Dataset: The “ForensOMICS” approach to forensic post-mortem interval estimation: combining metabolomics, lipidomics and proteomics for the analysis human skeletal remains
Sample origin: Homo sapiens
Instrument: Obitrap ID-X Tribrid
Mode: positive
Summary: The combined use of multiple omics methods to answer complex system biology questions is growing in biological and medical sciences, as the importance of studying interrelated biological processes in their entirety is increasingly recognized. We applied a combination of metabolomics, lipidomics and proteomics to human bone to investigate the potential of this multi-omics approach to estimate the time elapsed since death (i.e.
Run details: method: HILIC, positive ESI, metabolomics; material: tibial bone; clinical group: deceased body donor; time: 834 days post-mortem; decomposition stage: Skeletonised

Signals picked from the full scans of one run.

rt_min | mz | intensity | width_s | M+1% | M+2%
9.97 | 532.248 | 2.2e5 | 5 | 18 | -
9.97 | 173.459 | 1.7e5 | 3 | - | -
9.97 | 437.211 | 1.7e5 | 6 | 13 | -
9.97 | 463.277 | 1.4e5 | 4 | - | -
9.97 | 426.246 | 1.4e5 | 4 | - | -
9.97 | 510.268 | 1.2e5 | 8 | 32 | 28
9.97 | 591.285 | 1.1e5 | 14 | - | -
9.97 | 631.316 | 1.1e5 | 4 | - | -
9.97 | 609.334 | 7.9e4 | 5 | - | -
9.97 | 340.209 | 7.3e4 | 4 | - | -
9.98 | 453.245 | 3.9e5 | 9 | - | -
9.98 | 475.227 | 3.5e5 | 9 | 23 | -
9.98 | 356.192 | 2.6e5 | 5 | 20 | -
9.98 | 253.126 | 2.4e5 | 4 | - | -
9.98 | 378.175 | 2.1e5 | 5 | 18 | -
9.98 | 382.256 | 1.2e5 | 5 | 20 | -
9.98 | 429.293 | 1.1e5 | 4 | - | -
9.98 | 359.192 | 9.9e4 | 4 | - | -
9.98 | 254.110 | 7.2e4 | 4 | - | -
9.99 | 231.145 | 1.7e5 | 5 | - | -
10.00 | 315.177 | 2.1e5 | 5 | 13 | -
10.00 | 564.274 | 1.0e5 | 7 | 32 | -
10.00 | 644.312 | 8.6e4 | 6 | - | -
10.00 | 542.292 | 7.3e4 | 6 | - | -
10.01 | 372.187 | 2.5e5 | 5 | 17 | -
10.01 | 357.176 | 1.2e5 | 5 | 23 | -
10.03 | 509.270 | 2.2e5 | 4 | - | -
10.03 | 506.232 | 9.9e4 | 5 | 24 | -
10.03 | 484.251 | 7.9e4 | 5 | - | -
10.04 | 531.252 | 2.9e5 | 4 | - | -
10.04 | 330.176 | 1.1e5 | 5 | - | -
10.04 | 458.246 | 1.1e5 | 4 | 30 | -
10.04 | 229.117 | 9.4e4 | 4 | - | -
10.04 | 617.300 | 7.2e4 | 10 | - | -
10.05 | 404.190 | 3.3e5 | 9 | - | -
10.05 | 130.159 | 3.1e5 | 19 | - | -
10.05 | 454.229 | 3.1e5 | 7 | 17 | -
10.05 | 173.460 | 3.0e5 | 2 | - | -
10.05 | 301.234 | 2.7e5 | 5 | 10 | -
10.05 | 144.982 | 2.3e5 | 60 | - | -
10.05 | 352.158 | 1.9e5 | 5 | - | -
10.05 | 343.208 | 1.8e5 | 4 | - | -
10.05 | 689.332 | 1.8e5 | 5 | 56 | -
10.05 | 456.256 | 1.8e5 | 5 | - | -
10.05 | 125.986 | 1.6e5 | 43 | - | -
10.05 | 269.121 | 1.6e5 | 5 | - | -
10.05 | 478.237 | 1.5e5 | 6 | - | -
10.05 | 667.351 | 1.4e5 | 4 | - | -
10.05 | 370.208 | 1.4e5 | 4 | 15 | -
10.05 | 511.249 | 1.2e5 | 5 | - | -
10.05 | 505.237 | 1.2e5 | 5 | - | -
10.05 | 520.248 | 1.0e5 | 6 | - | -
10.05 | 595.319 | 9.5e4 | 5 | - | -
10.05 | 720.364 | 9.3e4 | 5 | 63 | -
10.05 | 289.161 | 9.2e4 | 4 | - | -
10.05 | 239.111 | 8.9e4 | 6 | - | -
10.05 | 501.242 | 8.9e4 | 6 | - | -
10.05 | 483.255 | 8.9e4 | 6 | - | -
10.05 | 443.224 | 8.7e4 | 4 | - | -
10.05 | 806.423 | 7.6e4 | 5 | 70 | -
10.05 | 704.509 | 7.3e4 | 4 | - | -
10.06 | 632.311 | 9.5e4 | 5 | - | -
10.06 | 323.131 | 8.4e4 | 5 | - | -
10.08 | 295.137 | 2.1e5 | 6 | - | -
10.08 | 251.111 | 1.4e5 | 5 | - | -
10.08 | 275.171 | 8.2e4 | 4 | - | -
10.09 | 576.275 | 7.8e4 | 9 | - | -
10.09 | 494.232 | 7.3e4 | 6 | - | -
10.10 | 132.065 | 2.2e5 | 10 | - | -
10.10 | 423.196 | 8.1e4 | 6 | - | -
10.10 | 479.260 | 7.8e4 | 9 | - | -
10.11 | 384.271 | 3.1e5 | 5 | 16 | -
10.11 | 464.222 | 2.1e5 | 5 | 22 | -
10.11 | 322.148 | 1.5e5 | 5 | - | -
10.11 | 443.308 | 1.3e5 | 4 | 20 | -
10.11 | 366.174 | 1.2e5 | 6 | - | -
10.11 | 560.279 | 1.1e5 | 5 | - | -
10.11 | 500.329 | 1.1e5 | 7 | - | -
10.11 | 455.308 | 8.5e4 | 5 | - | -
10.11 | 702.352 | 8.3e4 | 4 | - | -
10.12 | 427.229 | 9.3e4 | 6 | - | -
10.14 | 387.210 | 1.0e5 | 5 | - | -
10.15 | 296.132 | 2.5e5 | 4 | - | -
10.15 | 230.197 | 2.3e5 | 4 | - | -
10.15 | 244.128 | 1.5e5 | 6 | - | -
10.15 | 561.274 | 1.4e5 | 4 | 35 | -
10.15 | 606.323 | 1.2e5 | 9 | - | -
10.15 | 700.337 | 1.0e5 | 6 | 30 | -
10.15 | 554.292 | 8.7e4 | 8 | - | -
10.15 | 628.305 | 8.2e4 | 9 | - | -
10.15 | 260.171 | 7.9e4 | 4 | - | -
10.15 | 407.201 | 7.5e4 | 4 | - | -
10.16 | 392.190 | 2.0e5 | 5 | - | -
10.17 | 203.040 | 3.7e5 | 5 | - | -
10.17 | 257.993 | 1.5e5 | 5 | - | -
10.17 | 113.070 | 1.4e5 | 5 | - | -
10.17 | 361.109 | 1.3e5 | 3 | - | -
10.17 | 339.127 | 1.2e5 | 3 | - | -
10.17 | 370.057 | 8.3e4 | 3 | - | -
10.18 | 469.251 | 1.9e5 | 5 | 21 | -
10.18 | 453.245 | 1.9e5 | 5 | - | -
10.18 | 160.073 | 1.6e5 | 4 | - | -
10.18 | 612.319 | 1.3e5 | 5 | 30 | -
10.18 | 526.261 | 1.1e5 | 5 | - | -
10.18 | 416.243 | 1.1e5 | 4 | - | -
10.18 | 197.032 | 1.1e5 | 5 | - | -
10.18 | 347.962 | 9.2e4 | 5 | - | -
10.18 | 618.296 | 7.3e4 | 11 | - | -
10.19 | 352.158 | 2.8e5 | 5 | 11 | -
10.19 | 414.198 | 1.8e5 | 5 | - | -
10.19 | 325.980 | 1.5e5 | 5 | - | -
10.20 | 189.134 | 4.0e5 | 5 | - | -
10.20 | 475.227 | 2.9e5 | 5 | - | -
10.20 | 607.320 | 1.3e5 | 6 | - | -
10.20 | 225.095 | 9.8e4 | 5 | - | -
10.20 | 434.200 | 9.4e4 | 5 | - | -
10.21 | 510.266 | 3.1e5 | 7 | 26 | -
10.21 | 412.218 | 1.3e5 | 5 | 26 | -
10.21 | 511.333 | 8.9e4 | 5 | - | -
10.21 | 397.219 | 7.6e4 | 5 | - | -
10.22 | 159.081 | 3.2e5 | 5 | - | -
10.22 | 544.247 | 9.9e4 | 4 | - | -
10.23 | 116.070 | 9.7e4 | 6 | - | -
10.23 | 422.201 | 8.3e4 | 5 | - | -
10.23 | 476.223 | 7.6e4 | 6 | - | -
10.24 | 341.125 | 2.0e5 | 5 | - | -
10.24 | 592.280 | 2.0e5 | 4 | 22 | -
10.24 | 532.248 | 1.9e5 | 8 | 27 | -
10.24 | 393.185 | 1.9e5 | 6 | 18 | -
10.24 | 309.152 | 1.2e5 | 5 | - | -
10.24 | 603.285 | 1.1e5 | 6 | 30 | -
10.24 | 371.203 | 1.0e5 | 6 | - | -
10.24 | 570.298 | 1.0e5 | 4 | 27 | -
10.24 | 381.185 | 8.1e4 | 6 | - | -
10.24 | 199.130 | 7.9e4 | 6 | - | -
10.24 | 581.303 | 7.4e4 | 6 | - | -
10.24 | 452.222 | 7.2e4 | 5 | - | -
10.25 | 443.235 | 1.9e5 | 5 | - | -
10.25 | 521.243 | 1.5e5 | 5 | 21 | -
10.25 | 287.171 | 1.0e5 | 5 | - | -
10.27 | 524.281 | 8.2e4 | 7 | - | -
10.27 | 457.240 | 7.2e4 | 8 | - | -
10.27 | 380.240 | 1.6e5 | 4 | 23 | -
10.27 | 546.263 | 1.3e5 | 6 | - | -
10.27 | 591.285 | 1.3e5 | 6 | - | -
10.27 | 378.174 | 1.2e5 | 6 | - | -
10.27 | 305.156 | 7.4e4 | 2 | - | -
10.27 | 569.303 | 7.2e4 | 5 | - | -
10.28 | 343.208 | 2.0e5 | 4 | - | -
10.29 | 357.176 | 1.3e5 | 5 | - | -
10.31 | 286.139 | 2.9e5 | 9 | 13 | -
10.31 | 441.245 | 2.3e5 | 4 | 21 | -
10.31 | 358.255 | 1.9e5 | 5 | 15 | -
10.31 | 582.286 | 1.1e5 | 6 | 29 | -
10.31 | 760.370 | 9.7e4 | 5 | - | -
10.31 | 822.443 | 8.4e4 | 5 | 46 | -
10.32 | 463.227 | 2.2e5 | 4 | - | -
10.32 | 694.361 | 1.4e5 | 4 | 31 | -
10.32 | 259.139 | 1.4e5 | 11 | - | -
10.32 | 435.195 | 1.3e5 | 6 | 25 | -
10.32 | 495.795 | 1.1e5 | 8 | 48 | -
10.32 | 413.214 | 9.7e4 | 4 | - | -
10.32 | 412.266 | 9.6e4 | 5 | - | -
10.32 | 509.271 | 8.8e4 | 10 | - | -
10.34 | 300.166 | 2.4e5 | 5 | 12 | -
10.34 | 449.211 | 1.3e5 | 6 | - | -
10.34 | 500.329 | 8.7e4 | 4 | - | -
10.36 | 608.302 | 1.1e5 | 5 | 48 | -
10.36 | 244.128 | 7.6e4 | 4 | - | -
10.36 | 427.229 | 7.3e4 | 6 | - | -
10.37 | 746.353 | 9.6e4 | 5 | 35 | -
10.37 | 770.046 | 8.0e4 | 11 | - | -
10.38 | 130.159 | 2.7e5 | 17 | - | -
10.38 | 506.232 | 2.0e5 | 8 | - | -
10.38 | 366.174 | 9.0e4 | 4 | - | -
10.38 | 451.277 | 9.0e4 | 5 | - | -
10.38 | 376.232 | 7.3e4 | 5 | - | -
10.39 | 546.263 | 3.7e5 | 4 | 28 | -
10.39 | 532.247 | 2.3e5 | 4 | 25 | -
10.39 | 535.258 | 1.4e5 | 3 | 29 | -
10.39 | 423.195 | 9.6e4 | 10 | - | -
10.39 | 326.142 | 7.5e4 | 5 | - | -
10.40 | 442.276 | 1.8e5 | 5 | - | -
10.40 | 393.185 | 1.7e5 | 4 | 18 | -
10.40 | 510.266 | 1.6e5 | 5 | 21 | -
10.40 | 524.281 | 1.1e5 | 5 | 54 | -
10.40 | 414.245 | 1.1e5 | 5 | - | -
10.40 | 576.274 | 9.2e4 | 5 | - | -
10.40 | 668.345 | 9.1e4 | 5 | 41 | 38
10.41 | 382.256 | 3.4e5 | 5 | 20 | -
10.42 | 144.982 | 2.4e5 | 34 | - | -
10.42 | 173.459 | 1.3e5 | 2 | - | -
10.42 | 437.211 | 1.2e5 | 6 | 32 | -
10.42 | 372.199 | 1.1e5 | 9 | - | -
10.42 | 469.251 | 8.4e4 | 5 | - | -
10.43 | 226.951 | 1.1e5 | 16 | - | -
10.43 | 208.117 | 8.4e4 | 5 | - | -
10.43 | 220.934 | 8.3e4 | 56 | - | -
10.45 | 511.250 | 2.8e5 | 7 | 30 | -
10.45 | 747.532 | 1.6e5 | 4 | 38 | -
10.45 | 415.229 | 1.6e5 | 5 | - | -
10.45 | 549.414 | 1.5e5 | 9 | - | -
10.45 | 441.293 | 1.4e5 | 6 | - | -
10.45 | 476.222 | 1.2e5 | 5 | - | -
10.45 | 711.503 | 1.0e5 | 3 | 29 | -
10.45 | 688.337 | 9.0e4 | 5 | - | -
10.45 | 520.248 | 8.8e4 | 9 | - | -
10.45 | 454.240 | 8.0e4 | 5 | - | -
10.45 | 572.831 | 8.0e4 | 6 | - | -
10.45 | 638.333 | 7.9e4 | 6 | - | -
10.45 | 513.385 | 7.4e4 | 5 | 59 | -
10.45 | 609.382 | 7.4e4 | 5 | - | -
10.47 | 225.095 | 2.6e5 | 3 | - | -
10.47 | 173.461 | 2.0e5 | 4 | - | -
10.47 | 432.279 | 1.9e5 | 31 | - | -
10.47 | 189.086 | 1.8e5 | 4 | - | -
10.47 | 476.305 | 1.7e5 | 27 | - | -
10.47 | 725.519 | 1.7e5 | 17 | 89 | -
10.47 | 409.180 | 1.6e5 | 4 | - | -
10.47 | 597.308 | 1.5e5 | 3 | - | -
10.47 | 564.357 | 1.5e5 | 4 | - | -
10.47 | 663.317 | 1.5e5 | 3 | 28 | -
10.47 | 387.198 | 1.4e5 | 4 | - | -
10.47 | 489.280 | 1.4e5 | 3 | 37 | -
10.47 | 358.255 | 1.3e5 | 3 | - | -
10.47 | 200.175 | 1.3e5 | 4 | - | -
10.47 | 769.544 | 1.2e5 | 19 | - | -
10.47 | 637.329 | 1.1e5 | 3 | - | -
10.47 | 571.929 | 1.1e5 | 6 | - | -
10.47 | 641.334 | 1.0e5 | 3 | - | -
10.47 | 791.557 | 1.0e5 | 5 | 82 | -
10.47 | 623.953 | 9.5e4 | 2 | - | -
10.47 | 645.965 | 9.1e4 | 3 | - | -
10.47 | 806.413 | 8.9e4 | 3 | 44 | -
10.47 | 659.311 | 8.2e4 | 3 | 68 | -
10.47 | 689.992 | 7.9e4 | 4 | - | -
10.47 | 393.209 | 7.6e4 | 6 | - | -
10.47 | 535.901 | 7.3e4 | 5 | - | -
10.47 | 594.443 | 7.2e4 | 5 | - | -
10.48 | 255.106 | 1.6e5 | 6 | - | -
10.48 | 246.155 | 1.5e5 | 6 | - | -
10.48 | 488.787 | 1.3e5 | 4 | - | -
10.50 | 494.811 | 1.1e5 | 3 | - | -
10.50 | 303.883 | 1.1e5 | 2 | - | -
10.52 | 448.266 | 9.1e4 | 5 | - | -
10.52 | 608.350 | 8.7e4 | 8 | 83 | -
10.53 | 378.174 | 3.8e5 | 6 | 17 | -
10.53 | 356.192 | 3.7e5 | 6 | 16 | -
10.53 | 118.086 | 2.3e5 | 31 | - | -
10.53 | 529.789 | 9.2e4 | 3 | - | -
10.54 | 281.121 | 3.3e5 | 5 | 9 | -
10.54 | 429.292 | 1.3e5 | 5 | - | -
10.54 | 344.192 | 9.0e4 | 6 | - | -
10.55 | 259.139 | 2.5e5 | 5 | 11 | -
10.55 | 414.282 | 1.9e5 | 5 | 24 | -
10.55 | 365.105 | 1.1e5 | 4 | - | -
10.55 | 435.195 | 9.0e4 | 5 | - | -
10.56 | 369.224 | 1.2e5 | 5 | 32 | -
10.56 | 354.224 | 7.2e4 | 9 | - | -
10.58 | 501.245 | 3.0e5 | 5 | 32 | -
10.59 | 317.192 | 2.5e5 | 9 | 13 | -
10.59 | 822.417 | 8.6e4 | 6 | 40 | -
10.61 | 379.170 | 1.7e5 | 5 | - | -
10.61 | 517.790 | 1.2e5 | 12 | 60 | -
10.61 | 357.187 | 7.2e4 | 5 | - | -
10.62 | 510.266 | 2.9e5 | 7 | 21 | -
10.62 | 532.248 | 1.7e5 | 7 | - | -
10.62 | 512.329 | 1.4e5 | 6 | 25 | -
10.62 | 304.186 | 1.0e5 | 6 | 51 | -
10.62 | 511.249 | 9.0e4 | 5 | 33 | -
10.62 | 449.211 | 7.8e4 | 6 | - | -
10.62 | 286.139 | 7.6e4 | 6 | - | -
10.64 | 498.266 | 1.1e5 | 5 | 23 | -
10.64 | 559.823 | 9.0e4 | 5 | 58 | -
10.64 | 437.261 | 7.3e4 | 5 | - | -
10.65 | 287.218 | 2.6e5 | 5 | - | -
10.65 | 211.079 | 1.1e5 | 4 | - | -
10.65 | 520.247 | 1.0e5 | 6 | - | -
10.66 | 488.787 | 1.2e5 | 5 | 54 | -
10.68 | 398.203 | 2.7e5 | 5 | 17 | -
10.68 | 344.240 | 2.7e5 | 6 | 21 | -
10.68 | 506.232 | 2.4e5 | 4 | 21 | -
10.68 | 495.255 | 2.4e5 | 9 | - | -
10.68 | 258.109 | 2.3e5 | 5 | - | -
10.68 | 484.323 | 2.3e5 | 4 | - | -
10.68 | 173.459 | 1.7e5 | 2 | - | -
10.68 | 615.453 | 1.7e5 | 30 | 28 | -
10.68 | 520.331 | 1.7e5 | 7 | - | -
10.68 | 593.440 | 1.6e5 | 9 | 21 | -
10.68 | 637.968 | 1.6e5 | 9 | - | -
10.68 | 440.261 | 1.5e5 | 4 | - | -
10.68 | 484.250 | 1.5e5 | 4 | 34 | -
10.68 | 420.185 | 1.5e5 | 5 | 19 | -
10.68 | 257.171 | 1.5e5 | 4 | - | -
10.68 | 704.007 | 1.4e5 | 11 | - | -
10.68 | 603.286 | 1.4e5 | 2 | 28 | -
10.68 | 506.305 | 1.4e5 | 4 | - | -
10.68 | 633.295 | 1.4e5 | 5 | 25 | -
10.68 | 565.823 | 1.2e5 | 5 | - | -
10.68 | 412.740 | 1.1e5 | 4 | 57 | -
10.68 | 689.490 | 1.1e5 | 7 | - | -
10.68 | 602.289 | 1.1e5 | 4 | - | -
10.68 | 429.208 | 1.1e5 | 3 | - | -
10.68 | 405.234 | 1.0e5 | 4 | 36 | -
10.68 | 527.401 | 1.0e5 | 10 | 34 | -
10.68 | 352.158 | 1.0e5 | 4 | - | -
10.68 | 415.277 | 1.0e5 | 6 | - | -
10.68 | 338.142 | 9.7e4 | 4 | - | -
10.68 | 663.345 | 9.3e4 | 5 | - | -
10.68 | 288.202 | 9.1e4 | 5 | - | -
10.68 | 131.081 | 9.1e4 | 4 | - | -
10.68 | 535.309 | 9.1e4 | 4 | - | -
10.68 | 623.952 | 9.0e4 | 2 | - | -
10.68 | 517.236 | 8.9e4 | 4 | - | -
10.68 | 579.425 | 8.2e4 | 23 | 55 | -
10.68 | 581.303 | 8.0e4 | 4 | - | -
10.68 | 259.139 | 7.6e4 | 4 | - | -
10.68 | 725.367 | 7.6e4 | 5 | 37 | -
10.68 | 509.776 | 7.6e4 | 3 | - | -
10.68 | 441.254 | 7.5e4 | 3 | - | -
10.68 | 757.359 | 7.5e4 | 4 | - | -
10.68 | 451.190 | 7.4e4 | 2 | - | -
10.68 | 682.350 | 7.4e4 | 6 | - | -
10.69 | 453.292 | 1.6e5 | 5 | - | -
10.69 | 461.767 | 8.1e4 | 5 | - | -
10.71 | 227.149 | 8.3e4 | 4 | - | -
10.72 | 342.176 | 2.5e5 | 5 | 16 | -
10.72 | 125.986 | 2.3e5 | 35 | - | -
10.72 | 461.266 | 1.4e5 | 5 | - | -
10.72 | 173.462 | 1.1e5 | 3 | - | -
10.73 | 439.229 | 2.0e5 | 9 | 29 | -
10.73 | 439.277 | 1.6e5 | 5 | 29 | -
10.73 | 220.105 | 1.5e5 | 4 | - | -
10.73 | 364.158 | 1.4e5 | 5 | - | -
10.73 | 154.133 | 1.4e5 | 5 | - | -
10.73 | 354.224 | 1.0e5 | 6 | - | -
10.73 | 508.298 | 8.7e4 | 4 | 22 | -
10.74 | 461.211 | 1.2e5 | 5 | - | -
10.75 | 435.195 | 1.9e5 | 4 | 15 | -
10.75 | 377.222 | 9.9e4 | 5 | 38 | -
10.75 | 413.214 | 9.8e4 | 5 | - | -
10.76 | 345.224 | 1.8e5 | 5 | - | -
10.76 | 427.277 | 1.1e5 | 4 | 24 | -
10.76 | 698.867 | 7.6e4 | 4 | - | -
10.77 | 574.333 | 9.0e4 | 5 | 34 | -
10.79 | 650.342 | 7.2e4 | 5 | 47 | -
10.80 | 532.248 | 1.5e5 | 4 | 27 | -
10.80 | 569.351 | 1.0e5 | 5 | - | -
10.80 | 601.342 | 9.9e4 | 7 | - | -
10.80 | 645.296 | 7.4e4 | 6 | - | -
10.81 | 356.240 | 3.6e5 | 5 | 16 | -
10.81 | 130.159 | 3.0e5 | 18 | - | -
10.81 | 379.208 | 2.8e5 | 4 | 24 | -
10.81 | 567.287 | 2.5e5 | 5 | 18 | -
10.81 | 623.313 | 1.6e5 | 4 | 44 | -
10.81 | 425.287 | 1.4e5 | 4 | - | -
10.81 | 510.266 | 1.2e5 | 4 | 21 | -
10.81 | 638.324 | 1.2e5 | 6 | - | -
10.81 | 440.213 | 1.1e5 | 8 | - | -
10.81 | 623.451 | 1.1e5 | 5 | - | -
10.81 | 601.438 | 1.1e5 | 4 | - | -
10.81 | 498.314 | 1.1e5 | 5 | 27 | -
10.81 | 362.216 | 9.4e4 | 4 | - | -
10.81 | 440.261 | 9.1e4 | 4 | - | -
10.81 | 527.903 | 8.4e4 | 4 | - | -
10.81 | 112.086 | 8.3e4 | 6 | - | -
10.81 | 255.181 | 8.2e4 | 3 | - | -
10.81 | 362.708 | 7.5e4 | 4 | 48 | -
10.81 | 505.890 | 7.4e4 | 4 | - | -
10.82 | 372.187 | 9.7e4 | 4 | - | -
10.83 | 517.297 | 1.8e5 | 6 | - | -
10.83 | 589.269 | 9.2e4 | 4 | 24 | -
10.84 | 344.240 | 2.5e5 | 6 | 16 | -
10.84 | 630.347 | 1.3e5 | 16 | 51 | -
10.85 | 459.249 | 7.4e4 | 5 | - | -
10.86 | 558.265 | 2.3e5 | 5 | 25 | -
10.87 | 202.166 | 3.0e5 | 5 | 9 | -
10.88 | 517.794 | 1.0e5 | 9 | 42 | -
10.88 | 257.171 | 8.8e4 | 11 | - | -
10.88 | 455.224 | 8.0e4 | 4 | - | -
10.90 | 144.982 | 3.1e5 | 24 | - | -
10.90 | 273.202 | 2.0e5 | 5 | 10 | -
10.90 | 173.459 | 1.6e5 | 5 | - | -
10.90 | 288.921 | 1.1e5 | 56 | - | -
10.90 | 486.314 | 8.7e4 | 5 | - | -
10.90 | 439.745 | 7.6e4 | 5 | 64 | -
10.91 | 257.196 | 2.4e5 | 5 | 13 | -
10.91 | 279.178 | 1.0e5 | 5 | - | -
10.91 | 435.195 | 1.6e5 | 4 | - | -
10.91 | 552.276 | 1.2e5 | 6 | - | -
10.91 | 413.213 | 1.2e5 | 4 | - | -
10.91 | 649.329 | 7.2e4 | 9 | - | -
10.92 | 391.219 | 9.9e4 | 4 | 46 | -
10.92 | 552.816 | 8.4e4 | 6 | 68 | -
10.92 | 594.334 | 7.2e4 | 8 | - | -
10.93 | 328.233 | 1.5e5 | 6 | 25 | -
10.93 | 413.261 | 1.5e5 | 3 | - | -
10.93 | 409.180 | 1.1e5 | 5 | - | -
10.95 | 338.142 | 3.9e5 | 5 | 15 | -
10.95 | 316.160 | 1.1e5 | 5 | - | -
